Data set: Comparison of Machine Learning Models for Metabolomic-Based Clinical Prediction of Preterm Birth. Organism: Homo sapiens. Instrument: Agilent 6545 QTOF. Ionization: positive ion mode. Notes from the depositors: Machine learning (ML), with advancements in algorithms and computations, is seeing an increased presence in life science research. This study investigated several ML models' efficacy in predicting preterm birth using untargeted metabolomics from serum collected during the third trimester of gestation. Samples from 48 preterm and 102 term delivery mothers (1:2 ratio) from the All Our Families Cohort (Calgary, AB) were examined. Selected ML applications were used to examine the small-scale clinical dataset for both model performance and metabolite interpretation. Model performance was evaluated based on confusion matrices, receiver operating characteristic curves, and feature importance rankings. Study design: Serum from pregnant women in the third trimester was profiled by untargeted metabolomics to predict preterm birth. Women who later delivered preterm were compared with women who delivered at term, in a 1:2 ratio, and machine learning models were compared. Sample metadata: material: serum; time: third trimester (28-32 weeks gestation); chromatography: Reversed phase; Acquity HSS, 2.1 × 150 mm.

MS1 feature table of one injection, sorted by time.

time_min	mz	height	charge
13.03	619.428	5.3e2	-
13.03	107.966	1.1e3	-
13.03	471.306	4.9e2	-
13.04	635.483	4.9e2	-
13.04	517.128	7.1e2	-
13.04	354.192	4.7e2	-
13.05	457.325	8.1e2	-
13.06	407.331	7.9e2	-
13.06	469.386	6.1e2	-
13.07	514.445	1.7e3	1
13.10	490.356	5.1e2	-
13.11	617.473	3.0e3	1
13.11	613.441	8.4e2	1
13.11	305.244	5.6e2	-
13.12	639.455	1.2e3	-
13.12	327.226	7.3e2	-
13.12	637.439	6.9e2	1
13.12	711.406	5.5e2	-
13.12	463.337	5.3e2	-
13.12	631.453	4.9e2	-
13.12	615.458	2.5e3	1
13.12	557.377	2.2e3	1
13.12	539.367	1.0e3	-
13.12	427.151	8.9e2	-
13.12	407.169	7.9e2	-
13.12	579.360	6.3e2	-
13.13	589.442	2.8e3	1
13.13	463.374	1.7e3	1
13.13	541.384	1.4e3	1
13.13	475.156	6.4e2	-
13.13	545.415	5.7e2	-
13.13	635.482	5.4e2	-
13.13	675.378	5.0e2	-
13.13	485.355	5.0e2	-
13.13	567.398	4.9e2	-
13.13	607.391	3.1e3	1
13.13	517.384	1.6e3	1
13.13	586.502	1.3e3	1
13.13	611.424	9.7e2	1
13.13	633.468	7.6e2	-
13.13	558.470	6.1e2	-
13.13	517.348	5.4e2	-
13.14	561.410	1.6e3	1
13.14	423.342	6.7e2	-
13.14	487.371	4.5e2	-
13.15	441.296	5.1e2	-
13.16	495.340	7.0e2	-
13.18	382.204	1.6e3	-
13.18	341.177	5.1e2	-
13.19	339.182	1.5e3	-
13.19	381.211	9.8e2	-
13.20	555.327	4.8e2	-
13.20	578.403	7.1e2	-
13.23	540.460	5.8e2	-
13.30	365.196	5.1e2	-
13.34	409.234	1.8e3	1
13.40	286.906	5.6e2	-
13.45	586.503	4.8e2	-
13.45	430.912	4.8e2	-
13.48	368.208	5.1e2	-
13.48	327.182	5.1e2	-
13.48	540.460	5.0e2	-
13.51	388.210	6.2e2	-
13.56	515.369	5.1e2	-
13.57	118.122	8.4e2	-
13.60	563.426	4.5e2	-
13.60	105.953	9.6e2	-
13.67	103.955	2.2e3	-
13.68	483.307	8.3e2	-
13.75	188.978	5.6e2	-
13.77	145.985	4.6e2	-
13.77	122.096	4.7e2	-
13.80	365.135	1.1e3	-
13.88	243.884	2.7e3	-
13.88	187.983	5.1e2	-
13.89	126.967	1.3e3	-
13.89	99.969	2.5e3	-
13.89	85.941	9.9e2	-
13.90	113.947	4.8e2	-
13.91	284.910	1.8e3	-
13.91	115.964	1.0e3	-
13.91	101.964	9.5e2	-
13.92	114.956	1.2e3	-
13.92	245.879	9.1e2	-
13.92	141.983	7.5e2	-
13.94	91.504	1.1e3	-
13.94	201.975	1.0e3	-
13.94	142.991	7.3e2	-
13.95	286.906	8.0e2	-
13.95	69.993	5.7e2	-
13.96	185.988	7.4e2	-
13.96	90.507	2.2e3	-
13.96	116.952	5.6e2	-
13.97	145.954	2.1e3	-
13.97	100.956	1.9e3	-
13.98	84.945	6.7e2	-
13.98	128.963	6.5e2	-
13.98	633.148	4.6e2	-
13.99	139.987	1.8e3	-
13.99	203.971	4.9e2	-
14.00	117.959	5.2e2	-
14.02	140.995	2.0e3	-
14.05	640.550	3.0e3	1
14.05	426.248	1.3e3	-
14.05	595.491	4.6e2	-
14.07	661.437	1.3e3	1
14.07	90.976	8.2e2	-
14.07	591.458	7.6e2	-
14.08	563.364	1.1e3	1
14.08	715.438	7.2e2	1
14.08	597.447	4.9e2	-
14.08	477.172	9.0e2	-
14.08	543.398	6.1e2	-
14.08	384.219	5.6e2	-
14.09	140.068	1.1e3	-
14.09	427.245	7.0e2	-
14.09	615.457	5.3e2	-
14.09	545.158	4.9e2	-
14.09	450.211	9.3e2	-
14.11	382.224	1.5e3	-
14.11	341.198	1.2e3	-
14.12	523.599	6.9e2	-
14.15	460.268	1.2e3	1
14.19	418.327	5.4e2	-
14.19	441.404	1.0e3	1
14.19	396.345	7.8e2	-
14.22	105.953	1.1e3	-
14.24	494.564	8.3e2	-
14.35	103.955	2.3e3	-
14.39	413.265	5.7e2	-
14.40	436.341	4.7e2	-
14.42	306.894	4.8e2	-
14.46	393.296	8.6e2	-
14.54	284.114	5.3e2	-
14.55	629.233	5.2e2	-
14.56	299.138	8.6e2	-
14.56	584.261	5.8e2	-
14.59	111.091	5.7e2	-
14.67	642.565	8.0e2	1
14.68	620.493	1.1e3	-
14.72	128.963	1.2e3	-
14.72	185.988	1.4e3	-
14.72	147.952	6.6e2	-
14.73	86.941	5.1e2	-
14.73	116.971	6.7e2	-
14.73	453.783	5.0e2	-
14.74	101.964	2.0e3	-
14.75	124.964	2.2e3	-
14.75	124.087	9.0e2	-
14.75	75.945	7.2e2	-
14.75	494.810	6.0e2	-
14.75	116.952	1.7e3	-
14.75	84.945	1.4e3	-
14.75	57.934	8.4e2	-
14.75	71.990	7.2e2	-
14.75	252.972	6.7e2	-
14.75	70.495	5.7e2	-
14.76	126.967	2.7e3	-
14.76	111.020	1.2e3	-
14.76	162.944	1.1e3	-
14.76	113.947	8.1e2	-
14.76	102.954	7.3e2	-
14.76	115.964	3.2e3	-
14.76	85.941	2.9e3	-
14.76	141.983	1.7e3	-
14.76	87.936	1.3e3	-
14.76	138.980	1.1e3	-
14.76	92.006	1.0e3	-
14.76	125.972	7.3e2	-
14.76	97.953	4.8e2	-
14.76	71.492	4.7e2	-
14.77	91.008	1.9e3	-
14.77	142.991	1.8e3	-
14.77	92.503	1.3e3	-
14.77	78.999	1.1e3	-
14.77	112.018	6.5e2	-
14.77	246.880	4.7e2	-
14.77	160.949	2.9e3	-
14.77	117.959	1.2e3	-
14.77	202.978	6.2e2	-
14.78	93.503	5.2e2	-
14.81	263.236	6.7e2	-
14.81	437.266	2.3e3	1
14.82	317.267	1.8e3	1
14.82	299.257	1.2e3	-
14.83	282.250	6.8e2	-
14.89	614.534	1.4e3	-
14.90	597.507	8.6e2	1
14.91	615.537	5.2e2	-
14.96	395.219	5.2e2	-
15.05	441.296	9.9e2	-
15.05	365.134	7.8e2	-
15.05	91.504	5.0e2	-
15.05	437.192	4.8e2	-
15.06	881.755	5.1e2	-
15.07	226.950	8.5e2	-
15.08	294.937	4.6e2	-
16.82	118.122	4.7e2	-
